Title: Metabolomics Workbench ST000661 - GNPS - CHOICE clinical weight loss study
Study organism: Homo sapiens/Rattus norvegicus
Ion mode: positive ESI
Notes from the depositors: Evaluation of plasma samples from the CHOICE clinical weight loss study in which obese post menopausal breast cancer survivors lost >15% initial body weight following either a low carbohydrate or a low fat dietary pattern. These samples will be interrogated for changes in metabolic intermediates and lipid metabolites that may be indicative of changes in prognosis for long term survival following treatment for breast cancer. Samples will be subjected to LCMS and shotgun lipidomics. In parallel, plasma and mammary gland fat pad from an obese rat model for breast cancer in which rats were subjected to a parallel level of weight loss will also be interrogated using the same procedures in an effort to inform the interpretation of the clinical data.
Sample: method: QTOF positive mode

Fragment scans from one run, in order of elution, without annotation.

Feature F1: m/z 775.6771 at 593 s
775.681 [100]
757.701 [2]
757.667 [13]
603.541 [1]
577.517 [9]
575.505 [20]
551.502 [3]
547.474 [8]
537.482 [3]
521.469 [2]
519.439 [33]
495.476 [3]
495.440 [36]
493.428 [12]
491.404 [8]
481.417 [6]
445.401 [2]
313.272 [1]
265.270 [1]
263.239 [3]
239.233 [2]
159.117 [1]

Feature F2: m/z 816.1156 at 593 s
813.727 [15]
797.703 [15]
797.662 [100]
600.532 [17]
577.522 [4]
559.565 [4]
521.457 [6]
519.437 [20]
493.430 [4]
266.279 [22]
265.273 [20]
264.268 [12]
264.254 [6]
263.256 [29]
262.252 [9]
184.088 [12]
184.074 [54]
125.004 [8]

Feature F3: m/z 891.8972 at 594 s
877.715 [13]
874.807 [7]
874.754 [50]
873.733 [5]
873.705 [6]
856.751 [6]
620.565 [7]
620.534 [4]
619.553 [4]
618.517 [67]
617.512 [40]
611.468 [8]
605.553 [8]
604.538 [36]
603.533 [18]
597.484 [7]
593.512 [5]
592.500 [38]
591.494 [28]
590.480 [5]
589.495 [8]
580.528 [29]
579.544 [11]
579.525 [25]
578.522 [100]
577.519 [54]
576.507 [70]
575.503 [39]
574.500 [4]
550.508 [4]
352.256 [7]
340.295 [5]
339.296 [5]
313.278 [6]
279.237 [5]
239.235 [5]

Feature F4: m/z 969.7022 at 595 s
966.667 [12]
952.797 [24]
952.763 [14]
952.746 [16]
934.836 [7]
934.797 [22]
881.720 [9]
839.657 [9]
824.678 [9]
674.612 [8]
670.556 [30]
669.548 [31]
667.516 [10]
654.544 [11]
652.538 [13]
651.512 [8]
649.529 [8]
648.507 [38]
647.500 [22]
630.545 [14]
624.528 [11]
624.497 [46]
623.518 [7]
623.498 [21]
622.490 [27]
604.538 [100]
603.535 [90]
601.515 [9]
340.293 [22]
339.301 [18]
287.244 [9]
203.178 [12]
195.036 [51]
171.113 [7]
161.130 [7]
117.068 [7]

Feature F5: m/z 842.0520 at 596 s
839.050 [18]
827.717 [18]
824.672 [18]
823.708 [41]
823.685 [55]
823.657 [35]
823.601 [41]
613.481 [65]
599.494 [30]
586.592 [35]
585.441 [15]
584.706 [20]
578.512 [15]
575.488 [25]
561.577 [15]
561.475 [15]
561.454 [20]
560.570 [17]
559.572 [15]
559.555 [34]
558.551 [89]
557.550 [41]
551.525 [15]
549.489 [18]
547.477 [24]
547.466 [31]
505.496 [26]
503.487 [23]
495.433 [37]
337.331 [19]
266.271 [22]
265.272 [83]
264.265 [100]
263.259 [97]
262.251 [48]
184.074 [28]

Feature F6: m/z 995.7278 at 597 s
978.807 [9]
978.760 [8]
978.732 [6]
977.806 [26]
977.699 [6]
935.733 [6]
907.732 [38]
698.555 [11]
697.535 [6]
680.570 [6]
678.560 [7]
674.538 [22]
674.511 [25]
673.530 [6]
673.507 [6]
650.512 [25]
649.514 [16]
648.529 [17]
648.499 [36]
647.505 [25]
630.557 [7]
624.512 [11]
599.490 [9]
598.489 [6]
597.497 [7]
577.511 [6]
576.512 [8]
574.486 [43]
573.496 [10]
573.477 [9]
548.468 [10]
547.470 [6]
387.286 [7]
203.181 [9]
195.037 [100]
116.967 [8]

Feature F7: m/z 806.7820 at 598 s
804.162 [3]
789.693 [4]
603.533 [13]
589.518 [21]
577.518 [3]
575.503 [47]
563.502 [7]
561.487 [70]
549.485 [7]
547.472 [70]
535.471 [15]
533.456 [50]
521.455 [10]
519.441 [16]
509.456 [100]
507.440 [29]
505.425 [4]
263.238 [6]

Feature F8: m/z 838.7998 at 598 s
838.798 [100]
836.107 [3]
836.037 [2]
827.686 [1]
803.760 [2]
653.545 [3]
612.602 [1]
599.531 [2]
599.493 [1]
584.575 [9]
584.476 [3]
579.533 [7]
562.487 [1]
558.561 [8]
556.545 [6]
551.502 [23]
535.496 [2]
534.458 [2]
523.477 [2]
364.353 [2]
339.291 [1]
336.330 [1]
264.270 [12]
262.253 [13]
184.073 [2]

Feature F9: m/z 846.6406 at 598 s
844.054 [4]
829.717 [66]
828.713 [9]
811.705 [7]
603.524 [9]
602.523 [6]
601.509 [70]
600.506 [56]
599.501 [14]
577.508 [18]
576.503 [15]
575.492 [27]
574.488 [17]
573.479 [26]
572.473 [20]
571.473 [5]
551.494 [18]
550.492 [20]
549.478 [100]
548.475 [99]
547.470 [47]
546.457 [12]
545.456 [5]
285.242 [2]
264.241 [3]
263.238 [4]
262.226 [3]
261.221 [3]

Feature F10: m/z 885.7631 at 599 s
885.753 [100]
870.743 [3]
853.724 [14]
835.712 [6]
625.515 [4]
605.513 [6]
601.512 [15]
599.499 [53]
597.484 [27]
575.498 [28]
574.702 [2]
574.509 [4]
573.484 [50]
571.471 [16]
563.501 [3]
562.486 [3]
547.469 [3]
543.474 [2]
525.464 [3]
339.286 [3]
337.273 [7]
335.258 [2]
319.265 [3]
313.273 [2]
311.258 [5]
263.237 [7]
261.220 [3]
245.227 [5]
237.221 [6]
219.212 [2]
163.149 [2]
161.135 [3]
149.133 [2]
135.118 [3]
123.118 [2]
121.102 [3]

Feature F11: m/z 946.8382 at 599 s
943.778 [3]
929.757 [63]
911.741 [3]
673.574 [3]
651.533 [32]
649.518 [100]
647.558 [7]
647.503 [5]
645.546 [5]
631.561 [3]
627.527 [2]
625.516 [11]
624.509 [5]
623.505 [5]
619.527 [7]
605.550 [2]
603.533 [6]
601.514 [6]
600.503 [3]
599.504 [52]
598.497 [2]
597.486 [30]
337.273 [8]
315.269 [3]
313.254 [5]
295.242 [2]
263.239 [3]
195.037 [3]

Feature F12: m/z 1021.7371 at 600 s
1021.742 [71]
1004.761 [4]
1003.826 [17]
933.782 [7]
933.743 [10]
700.567 [6]
700.528 [7]
676.516 [4]
675.537 [14]
672.493 [2]
623.508 [6]
599.487 [4]
389.308 [7]
337.284 [4]
273.241 [3]
195.036 [100]
143.090 [2]
116.968 [11]

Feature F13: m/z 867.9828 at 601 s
853.714 [100]
850.769 [9]
849.713 [12]
613.515 [3]
611.481 [3]
611.457 [15]
608.553 [10]
607.555 [3]
599.505 [20]
597.480 [28]
595.457 [3]
593.610 [8]
587.586 [8]
586.612 [3]
585.578 [15]
584.579 [8]
580.531 [19]
578.519 [12]
575.527 [4]
573.499 [2]
569.499 [2]
565.485 [5]
551.492 [27]
523.458 [31]
497.422 [9]
311.258 [4]
265.268 [12]
264.265 [14]
263.256 [10]

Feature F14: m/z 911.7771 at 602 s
911.777 [100]
896.766 [8]
879.740 [48]
861.723 [12]
617.509 [8]
615.494 [5]
601.512 [37]
601.304 [6]
601.112 [6]
600.926 [4]
600.904 [7]
600.756 [11]
600.538 [20]
600.312 [5]
599.499 [88]
597.484 [43]
581.507 [4]
573.486 [5]
543.475 [14]
525.468 [11]
339.288 [5]
337.273 [19]
319.264 [10]
317.248 [4]
263.237 [18]
261.221 [7]
245.227 [11]
243.210 [4]
189.165 [4]
175.149 [5]
163.149 [4]
161.134 [5]
135.119 [4]
123.118 [4]
121.103 [5]
59.065 [4]

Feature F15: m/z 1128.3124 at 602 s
1128.311 [100]
1124.744 [2]
1111.288 [4]
1095.246 [2]
925.721 [4]
651.159 [1]
577.140 [1]
577.117 [1]
503.110 [4]
489.054 [1]
475.009 [1]
429.089 [13]
415.038 [2]
400.989 [1]
369.132 [1]
355.070 [13]
341.020 [3]
326.965 [1]
299.056 [1]
295.105 [2]
281.051 [5]
267.001 [1]
221.085 [3]
207.034 [1]
147.068 [1]

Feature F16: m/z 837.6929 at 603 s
837.688 [100]
820.713 [1]
603.531 [46]
595.468 [2]
577.519 [19]
575.502 [59]
573.668 [3]
561.497 [2]
550.131 [2]
549.487 [65]
547.472 [63]
523.471 [37]
521.456 [68]
519.808 [4]
519.457 [2]
495.439 [2]
339.291 [4]
313.273 [4]
285.243 [1]
265.251 [7]
263.238 [3]
247.241 [2]
239.239 [4]
237.222 [6]
219.211 [2]
211.205 [3]
209.190 [1]
183.175 [3]
151.151 [1]
149.132 [2]
137.135 [2]
135.119 [2]
123.118 [2]
121.102 [2]
111.116 [2]

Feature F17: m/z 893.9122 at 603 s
879.741 [100]
876.778 [41]
875.730 [5]
875.697 [11]
875.663 [5]
861.730 [7]
858.709 [6]
753.621 [6]
625.525 [6]
620.520 [26]
619.520 [19]
615.495 [11]
613.477 [25]
611.460 [39]
606.547 [16]
605.546 [8]
601.515 [12]
599.528 [7]
599.494 [60]
597.479 [15]
593.506 [9]
592.498 [7]
578.516 [22]
577.514 [29]
576.497 [13]
575.506 [7]
559.469 [5]
543.469 [12]
541.454 [8]
525.469 [13]
523.458 [8]
339.289 [6]
337.277 [14]
317.258 [7]
313.273 [8]
303.239 [6]

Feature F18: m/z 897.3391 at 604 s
880.745 [2]
879.740 [28]
861.729 [3]
601.517 [20]
600.506 [4]
599.502 [100]
597.486 [16]
337.274 [3]
263.237 [3]

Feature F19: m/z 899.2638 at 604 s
881.748 [55]
863.736 [5]
603.521 [17]
602.520 [17]
601.509 [100]
600.506 [82]
599.499 [39]
598.489 [13]
597.484 [4]
337.275 [2]
264.242 [2]
263.238 [3]

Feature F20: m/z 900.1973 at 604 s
896.915 [3]
882.751 [74]
881.758 [2]
864.738 [6]
653.541 [2]
604.529 [15]
603.524 [18]
602.515 [95]
601.509 [100]
600.504 [70]
599.499 [32]
598.488 [7]
339.281 [3]
338.278 [2]
264.241 [3]
263.237 [3]
262.225 [2]

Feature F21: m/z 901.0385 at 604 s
897.925 [3]
883.755 [97]
882.745 [5]
865.750 [8]
654.537 [2]
605.530 [12]
604.526 [20]
603.517 [79]
602.513 [100]
601.508 [83]
600.502 [40]
599.495 [15]
598.493 [4]
577.509 [3]
575.496 [2]
550.477 [2]
340.291 [2]
339.287 [3]
264.241 [3]
263.236 [3]

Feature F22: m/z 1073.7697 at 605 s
1073.765 [99]
575.527 [2]
517.827 [5]
195.037 [100]
134.979 [4]
116.970 [6]

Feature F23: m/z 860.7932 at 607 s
858.053 [6]
843.732 [72]
842.823 [41]
842.725 [5]
615.531 [6]
603.526 [48]
602.520 [36]
601.511 [85]
600.507 [52]
599.501 [21]
591.518 [5]
589.509 [6]
588.505 [5]
587.493 [20]
586.493 [14]
585.492 [5]
577.510 [17]
576.500 [5]
575.499 [14]
574.492 [6]
573.479 [8]
565.512 [15]
564.510 [18]
563.494 [100]
562.491 [100]
561.484 [64]
560.472 [21]
559.466 [11]
539.493 [7]
538.487 [11]
537.488 [6]
340.290 [5]
339.289 [8]
338.280 [6]
263.246 [8]
262.254 [6]

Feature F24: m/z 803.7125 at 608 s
803.705 [100]
785.697 [12]
785.632 [3]
743.626 [7]
575.503 [44]
551.516 [9]
549.490 [9]
547.467 [37]
523.474 [83]
521.452 [10]
521.427 [6]
259.203 [2]
184.068 [4]
163.150 [2]

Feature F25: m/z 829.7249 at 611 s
829.723 [100]
827.069 [1]
811.726 [7]
811.704 [2]
811.679 [3]
745.693 [1]
601.615 [2]
601.517 [12]
600.593 [1]
583.501 [1]
577.531 [1]
575.501 [4]
573.577 [1]
573.487 [25]
563.509 [2]
551.531 [1]
551.504 [5]
549.492 [8]
547.470 [1]
545.482 [2]
537.490 [2]
535.470 [3]
527.486 [1]
523.466 [1]
521.459 [1]
509.458 [1]
499.445 [5]
481.442 [1]
465.408 [1]
317.248 [1]
313.274 [4]
311.258 [1]
265.272 [2]
264.267 [2]
261.223 [3]
243.214 [1]

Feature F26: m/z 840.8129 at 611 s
840.817 [100]
823.543 [1]
655.562 [4]
614.653 [4]
612.603 [15]
598.491 [2]
584.572 [6]
584.469 [1]
560.476 [3]
558.455 [1]
392.377 [1]
264.271 [2]
262.274 [2]
262.253 [14]
262.105 [2]
149.130 [1]
137.136 [1]

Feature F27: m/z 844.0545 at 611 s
826.714 [30]
825.741 [15]
615.496 [26]
601.526 [100]
262.252 [4]

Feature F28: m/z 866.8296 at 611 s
866.829 [100]
864.049 [1]
612.606 [9]
610.595 [2]
586.594 [6]
584.571 [4]
392.395 [1]
364.355 [1]
264.269 [6]
262.253 [12]

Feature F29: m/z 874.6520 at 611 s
871.997 [3]
857.748 [50]
856.744 [7]
839.737 [4]
603.525 [10]
602.521 [10]
601.510 [65]
600.506 [62]
599.503 [19]
579.523 [4]
578.521 [5]
577.509 [91]
576.506 [100]
575.501 [47]
574.491 [12]
573.486 [4]
264.240 [3]
263.238 [4]

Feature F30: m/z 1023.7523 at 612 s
1023.762 [77]
970.641 [8]
935.754 [18]
701.560 [4]
676.568 [9]
653.578 [5]
653.551 [9]
651.575 [5]
651.532 [16]
651.513 [3]
649.517 [5]
627.555 [7]
623.557 [3]
601.529 [8]
601.499 [5]
600.498 [3]
599.508 [26]
313.251 [4]
195.037 [100]
185.137 [3]
168.985 [5]
143.123 [2]
137.149 [2]
116.970 [11]
